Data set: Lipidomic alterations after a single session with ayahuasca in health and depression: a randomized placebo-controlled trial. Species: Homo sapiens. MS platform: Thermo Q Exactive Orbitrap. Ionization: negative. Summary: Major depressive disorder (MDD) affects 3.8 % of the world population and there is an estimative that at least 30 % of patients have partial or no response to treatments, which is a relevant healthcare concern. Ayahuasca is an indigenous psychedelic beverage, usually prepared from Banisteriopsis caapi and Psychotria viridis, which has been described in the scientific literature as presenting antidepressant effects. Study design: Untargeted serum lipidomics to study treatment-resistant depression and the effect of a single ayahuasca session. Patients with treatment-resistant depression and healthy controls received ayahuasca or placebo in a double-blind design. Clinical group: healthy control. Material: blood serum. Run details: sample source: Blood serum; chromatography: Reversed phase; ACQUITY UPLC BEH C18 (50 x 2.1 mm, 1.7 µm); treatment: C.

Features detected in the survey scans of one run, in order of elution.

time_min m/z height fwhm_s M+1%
3.28 190.8946 1.6e5 73 -
3.28 219.9991 1.0e5 28 -
3.28 218.0428 7.5e4 18 -
3.28 213.1136 6.8e4 10 -
3.28 215.1652 6.4e4 10 -
3.30 289.9087 1.7e5 33 -
3.30 203.9827 1.4e5 35 -
3.30 428.9150 1.3e5 29 -
3.30 194.9281 1.3e5 39 -
3.30 271.9256 7.8e4 29 -
3.31 272.9229 7.0e4 12 -
3.32 141.0626 1.1e5 11 -
3.32 472.9171 1.0e5 40 -
3.32 510.9176 1.0e5 10 -
3.32 257.1029 8.0e4 12 -
3.32 225.1495 6.7e4 18 -
3.32 389.0764 6.7e4 5 -
3.32 366.0336 6.2e4 7 -
3.33 318.9951 2.9e5 19 -
3.33 390.9139 2.9e5 43 -
3.33 219.9776 2.3e5 37 -
3.33 204.0264 2.3e5 23 -
3.33 614.9847 2.0e5 23 -
3.33 264.9462 2.0e5 44 -
3.33 224.9929 1.7e5 27 -
3.33 442.8667 1.5e5 53 -
3.33 442.9799 1.4e5 31 -
3.33 217.0202 1.2e5 15 -
3.33 206.9804 9.8e4 31 -
3.33 523.0207 7.7e4 19 -
3.33 844.6061 7.1e4 14 -
3.35 217.0118 3.7e5 43 -
3.35 361.0114 2.8e5 15 -
3.35 176.9810 2.4e5 13 -
3.35 532.9815 2.3e5 19 -
3.35 269.0132 2.1e5 14 -
3.35 216.9178 2.0e5 15 -
3.35 159.0149 1.1e5 17 -
3.35 392.8927 1.1e5 19 -
3.35 216.9858 1.0e5 29 -
3.35 315.9156 9.7e4 14 -
3.35 194.9817 9.5e4 4 -
3.35 599.0068 9.1e4 21 -
3.35 279.0393 8.3e4 9 -
3.35 309.0318 8.2e4 19 -
3.35 492.9611 8.0e4 9 -
3.35 363.0079 7.0e4 9 -
3.36 346.8787 4.1e5 167 -
3.36 256.9459 4.0e5 20 -
3.36 343.0371 3.9e5 12 31
3.36 379.0039 3.6e5 13 37
3.36 394.9813 3.5e5 14 27
3.36 360.9768 3.0e5 23 -
3.36 314.9805 2.0e5 39 -
3.36 267.2331 1.9e5 9 -
3.36 382.0126 1.4e5 28 -
3.36 412.9501 1.2e5 7 -
3.36 123.0565 7.8e4 63 -
3.36 329.1605 7.3e4 7 -
3.36 338.9490 6.2e4 5 -
3.37 375.9957 4.1e5 26 -
3.37 400.9982 2.6e5 23 -
3.37 141.0113 2.4e5 18 -
3.37 330.8927 2.3e5 76 -
3.37 125.9000 1.2e5 13 -
3.37 188.9719 1.0e5 25 -
3.37 478.9839 9.6e4 10 -
3.37 568.9478 9.5e4 31 -
3.37 501.0265 9.0e4 13 -
3.38 476.9847 3.2e5 13 -
3.38 344.9990 2.4e5 18 -
3.38 517.0037 2.4e5 14 -
3.38 216.9890 2.0e5 40 -
3.38 427.0023 6.2e4 12 -
3.39 209.9342 2.5e5 130 -
3.39 336.9518 2.2e5 19 -
3.39 189.0074 1.8e5 11 -
3.39 189.9796 7.9e4 32 -
3.39 447.0343 7.2e4 4 -
3.39 252.9698 6.3e4 5 -
3.41 365.0315 2.6e5 20 -
3.41 217.0885 1.9e5 21 -
3.41 157.0356 1.7e5 12 -
3.41 378.9851 1.4e5 29 -
3.41 316.9125 9.3e4 26 -
3.41 412.9375 8.3e4 20 -
3.41 494.9406 7.7e4 8 -
3.41 201.1012 7.5e4 19 -
3.41 301.0020 6.8e4 7 -
3.41 183.0048 6.8e4 11 -
3.42 216.9943 4.0e5 43 -
3.42 314.9156 3.2e5 24 -
3.42 476.2781 1.4e5 6 -
3.42 434.9320 1.3e5 46 -
3.42 345.0345 1.1e5 10 -
3.43 295.9203 2.3e5 120 -
3.43 375.1663 9.5e4 9 -
3.43 519.2800 7.8e4 6 -
3.43 235.9208 6.9e4 23 -
3.44 334.8967 2.9e5 143 -
3.44 268.9015 2.8e5 177 -
3.44 222.9765 1.3e5 16 -
3.44 178.9783 1.1e5 15 -
3.44 467.2864 8.5e4 37 -
3.44 259.1553 8.2e4 44 -
3.44 425.0399 6.6e4 18 -
3.45 469.8855 2.7e5 108 -
3.45 194.9557 2.3e5 46 -
3.45 467.3110 1.9e5 3 -
3.45 330.9471 1.7e5 33 -
3.45 408.8697 1.6e5 46 -
3.45 125.8999 1.6e5 7 -
3.45 230.9346 8.7e4 19 -
3.45 477.9864 7.9e4 20 -
3.45 113.0245 7.6e4 15 -
3.45 259.1191 7.1e4 5 -
3.45 418.9546 6.5e4 13 -
3.47 424.8562 1.3e5 57 -
3.47 229.1445 7.8e4 12 -
3.47 186.1137 7.8e4 15 -
3.48 373.8976 3.1e5 101 -
3.48 385.9706 1.7e5 123 -
3.48 238.9958 7.4e4 31 -
3.48 184.0103 6.3e4 21 -
3.49 257.1030 7.0e4 5 -
3.49 145.0870 6.4e4 23 -
3.49 319.0338 6.1e4 14 -
3.50 452.8596 6.8e4 5 -
3.50 227.0926 6.3e4 11 -
3.53 366.8860 3.3e5 171 -
3.53 274.9622 9.2e4 78 -
3.53 330.9018 6.4e4 12 -
3.54 236.9532 1.6e5 115 -
3.54 347.8783 9.7e4 102 -
3.54 212.9285 7.6e4 61 -
3.54 111.0201 6.5e4 24 -
3.54 116.0798 6.4e4 5 -
3.55 348.8756 1.9e5 122 -
3.55 412.8740 1.2e5 31 -
3.55 217.0202 8.5e4 15 -
3.55 335.8964 7.0e4 4 -
3.55 147.0132 6.1e4 31 -
3.56 470.8852 9.2e4 93 -
3.56 113.0609 8.7e4 57 -
3.56 357.1918 7.8e4 9 -
3.56 279.0392 6.6e4 12 -
3.58 258.9165 7.0e4 4 -
3.59 237.9505 1.3e5 83 -
3.59 125.9000 1.0e5 7 -
3.59 418.9546 7.1e4 14 -
3.60 146.9598 1.1e5 15 -
3.60 127.0765 7.1e4 24 -
3.60 114.9363 6.5e4 15 -
3.61 329.1607 6.2e4 12 -
3.62 448.8461 1.0e5 23 -
3.64 216.9161 1.5e5 19 -
3.64 305.2487 1.3e5 7 -
3.64 286.9509 9.0e4 52 -
3.64 213.1136 7.0e4 7 -
3.64 337.2359 6.4e4 9 -
3.65 125.9001 1.1e5 13 -
3.65 276.9314 1.0e5 36 -
3.65 131.0615 9.2e4 26 -
3.66 141.0115 2.6e5 28 -
3.66 122.0249 6.6e4 24 -
3.67 142.9097 7.0e4 7 -
3.67 254.9068 6.7e4 30 -
3.69 444.8639 9.7e4 79 -
3.69 216.9859 7.6e4 11 -
3.70 140.9735 1.0e5 25 -
3.70 215.1652 7.0e4 19 -
3.70 376.9433 6.9e4 6 -
3.70 229.1444 6.5e4 10 -
3.71 270.8986 1.6e5 54 -
3.71 171.0664 9.5e4 15 -
3.71 136.9359 6.3e4 19 -
3.72 414.8727 8.5e4 45 -
3.73 225.1132 7.2e4 4 -
3.75 217.0900 1.3e5 12 -
3.76 361.2598 2.6e5 7 -
3.76 371.1704 6.3e4 12 -
3.77 307.9932 2.4e5 204 -
3.77 188.8976 2.2e5 206 -
3.77 146.9717 1.0e5 4 -
3.77 494.8282 8.8e4 26 -
3.77 332.8838 8.3e4 27 -
3.77 314.8736 7.4e4 10 -
3.77 381.0328 6.6e4 24 -
3.78 540.3217 1.2e5 8 -
3.78 223.7985 1.2e5 44 -
3.78 221.8003 9.8e4 11 -
3.78 818.5859 8.2e4 19 -
3.78 225.7957 6.7e4 5 -
3.78 261.1346 6.7e4 12 -
3.80 329.1608 6.9e4 18 -
3.80 327.2541 6.9e4 7 -
3.81 125.9001 1.3e5 18 -
3.81 173.0455 8.8e4 49 -
3.81 142.0121 7.7e4 37 -
3.81 169.0171 6.6e4 12 -
3.82 372.8655 1.7e5 48 -
3.82 212.9286 6.7e4 23 -
3.83 213.1136 6.4e4 5 -
3.83 357.1920 6.1e4 12 -
3.85 286.9509 9.7e4 25 -
3.86 364.9282 1.1e5 53 -
3.86 406.9362 9.0e4 146 -
3.86 114.9363 6.9e4 11 -
3.86 256.9581 6.6e4 38 -
3.86 330.9018 6.4e4 21 -
3.87 146.9721 1.2e5 10 -
3.87 358.9515 7.6e4 15 -
3.87 145.0870 6.7e4 15 -
3.87 376.9439 6.6e4 34 -
3.88 352.9488 9.7e4 108 -
3.89 217.0861 1.2e5 14 -
3.89 211.9313 9.9e4 89 -
3.89 418.9131 7.4e4 34 -
3.89 415.2338 6.4e4 7 -
3.89 229.1444 6.4e4 7 -
3.89 240.9455 6.3e4 7 -
3.92 340.2032 9.6e4 22 -
3.92 283.1917 6.5e4 25 -
3.93 451.8753 1.3e5 33 -
3.94 216.9889 1.2e5 18 -
3.94 512.8387 9.4e4 54 -
3.94 230.0282 7.6e4 25 -
3.94 249.1497 6.5e4 15 -
3.96 330.9561 1.6e5 30 -
3.96 118.0412 1.0e5 25 -
3.97 337.2361 3.5e5 8 21
3.97 413.2218 1.7e5 8 -
3.97 352.8574 6.3e4 23 -
3.98 136.9359 6.6e4 24 -
3.98 654.8084 6.5e4 47 -
3.99 351.2209 4.0e5 7 19
3.99 435.8612 1.2e5 24 -
3.99 257.1031 7.3e4 29 -
4.00 141.0114 2.7e5 23 -
4.00 365.8887 1.7e5 59 -
4.00 274.8796 7.9e4 41 -
4.00 381.0325 7.3e4 16 -
4.00 406.2889 6.6e4 6 -
4.00 171.0664 6.4e4 6 -
4.00 147.9701 6.3e4 8 -
4.02 316.9250 8.5e4 66 -
4.02 299.1499 8.2e4 70 -
4.02 431.8351 6.8e4 13 -
4.03 225.1133 8.0e4 24 -
4.03 436.8585 6.6e4 28 -
4.04 146.9719 1.1e5 3 -
4.04 188.9720 7.6e4 14 -
4.04 491.2464 6.3e4 9 -
4.05 537.3468 2.8e5 3 -
4.05 470.2863 1.3e5 7 -
4.05 844.6066 1.0e5 19 -
4.05 332.8840 9.4e4 7 -
4.07 389.1819 7.8e4 21 -
4.07 229.1443 7.6e4 8 -
4.07 294.1795 6.4e4 5 -
4.09 218.9634 9.8e4 35 -
4.09 145.0871 8.0e4 7 -
4.09 376.8914 7.5e4 28 -
4.09 258.9164 6.3e4 26 -
4.10 146.9718 1.2e5 15 -
4.10 216.9167 1.1e5 10 -
4.10 472.9169 6.8e4 22 -
4.11 452.8733 6.5e4 33 -
4.13 140.9129 1.0e5 93 -
4.13 125.8998 9.5e4 6 -
4.14 141.0627 1.1e5 5 -
4.14 216.9199 1.0e5 7 -
4.14 293.9455 9.0e4 10 -
4.14 396.1463 6.7e4 7 -
4.15 146.9599 1.1e5 4 -
4.15 303.1451 7.3e4 30 -
4.16 270.2523 7.5e4 14 -
4.16 294.9426 7.0e4 8 -
4.19 444.8637 1.1e5 12 -
4.19 550.8401 7.3e4 27 -
4.19 414.8730 7.1e4 22 -
4.19 194.9401 7.0e4 53 -
4.19 389.0767 6.2e4 19 -
4.20 257.1032 9.2e4 38 -
4.21 141.0118 2.4e5 28 -
4.23 112.0016 8.3e4 168 -
4.23 240.9455 6.9e4 23 -
4.23 410.1621 6.1e4 10 -
4.24 572.8051 1.2e5 64 -
4.24 182.9886 7.0e4 13 -
4.24 431.2286 6.2e4 15 -
4.25 300.9122 7.0e4 30 -
4.25 298.1566 6.7e4 8 -
4.25 127.9965 6.4e4 7 -
4.27 331.1765 7.9e4 18 -
4.29 141.0116 2.7e5 23 -
4.29 149.0607 8.1e4 69 -
4.29 375.1664 6.4e4 4 -
4.29 156.9515 6.2e4 4 -
4.31 246.9943 9.7e4 38 -
4.31 470.2615 6.7e4 46 -
4.32 146.9599 1.3e5 39 -
4.32 253.1445 7.2e4 22 -
4.34 842.5923 7.3e4 4 -
4.34 334.9930 6.8e4 33 -
4.34 534.8207 6.7e4 31 -
4.35 125.9002 1.3e5 15 -
4.35 255.1239 6.9e4 18 -
4.35 341.1964 6.8e4 5 -
4.35 358.9513 6.7e4 5 -
4.36 301.1658 7.1e4 19 -
4.36 381.3375 6.8e4 16 -
4.36 624.2363 6.1e4 7 -
4.37 538.3497 1.2e5 5 -
4.37 216.9889 1.1e5 18 -
4.37 618.2987 1.0e5 21 -
4.37 381.0326 8.9e4 7 -
4.38 439.2379 1.8e5 6 -
4.38 517.0035 8.2e4 9 -
4.38 286.9510 7.1e4 14 -
4.38 213.0771 6.6e4 15 -
4.40 155.1078 8.4e4 145 -
4.40 357.1920 8.1e4 30 -
4.40 178.1238 6.3e4 11 -
4.40 136.9359 6.2e4 9 -
4.41 217.0902 9.5e4 9 -
4.41 130.0874 6.2e4 26 -
4.42 125.9002 1.2e5 20 -
4.42 534.8207 7.4e4 5 -
4.42 243.1602 7.1e4 18 -
4.42 231.0874 6.5e4 9 -
4.42 225.7958 6.5e4 13 -
4.43 226.1452 8.1e4 32 -
4.45 248.0800 1.3e5 7 -
4.45 146.9724 9.6e4 5 -
4.45 378.0587 6.4e4 7 -
4.46 845.6110 9.3e4 19 -
4.46 319.0339 8.9e4 24 -
4.46 396.8764 6.2e4 6 -
4.47 289.1295 6.7e4 7 -
4.47 111.0201 6.3e4 15 -
4.48 141.0114 2.6e5 11 -
4.48 141.0244 1.2e5 161 -
4.48 123.0565 8.5e4 41 -
4.48 345.1555 8.3e4 95 -
4.48 259.1190 6.9e4 14 -
4.49 136.8631 1.1e5 39 -
4.49 227.0925 8.2e4 14 -
4.49 410.1621 7.2e4 12 -
4.49 253.1444 7.0e4 12 -
4.49 171.0664 6.8e4 25 -
4.49 136.0166 6.4e4 4 -
4.49 235.9209 6.4e4 27 -
4.49 197.0823 6.2e4 9 -
4.51 142.0121 7.3e4 36 -
4.51 381.0328 6.3e4 7 -
4.52 216.9887 1.1e5 18 -
4.52 201.0770 1.0e5 86 -
4.52 401.2183 8.6e4 63 -
4.53 141.0613 1.3e5 29 -
4.53 146.9719 1.2e5 27 -
4.53 842.5914 7.5e4 5 -
4.54 490.2504 7.2e4 15 -
4.54 313.1293 6.5e4 7 -
4.54 331.1765 6.1e4 16 -
4.56 141.0114 2.7e5 22 -
4.56 149.0096 7.2e4 8 -
4.56 381.3375 7.2e4 11 -
4.56 298.2469 6.6e4 16 -
4.57 387.2027 8.3e4 48 -
4.59 270.2523 9.2e4 25 -
4.59 437.2762 7.7e4 4 -
4.61 165.0409 8.5e4 68 -
4.62 279.9180 2.0e5 4 -
4.62 363.2520 8.0e4 6 -
4.62 352.8568 6.3e4 6 -
4.63 376.8914 8.6e4 28 -
4.63 274.9624 6.4e4 5 -
4.64 142.9098 8.5e4 81 -
4.64 377.2368 8.2e4 6 -
4.65 140.9723 1.4e5 22 -
4.65 271.1190 8.8e4 88 -
4.65 129.0194 7.8e4 72 -
4.65 113.0245 6.6e4 20 -
4.67 334.9930 7.5e4 19 -
4.67 157.9942 7.3e4 30 -
4.67 375.1662 7.3e4 41 -
4.67 256.9582 6.7e4 56 -
4.68 217.0908 8.2e4 7 -
4.68 298.1566 6.4e4 5 -
4.69 186.1137 8.5e4 72 -
4.69 431.2284 7.5e4 7 -
4.69 231.0874 6.3e4 19 -
4.70 381.0331 6.3e4 5 -
4.72 415.2340 8.9e4 39 -
4.72 347.8783 8.0e4 7 -
4.72 377.0039 7.3e4 4 -
4.72 213.1136 6.4e4 36 -
4.73 173.0455 7.5e4 44 -
4.74 818.5867 1.3e5 24 -
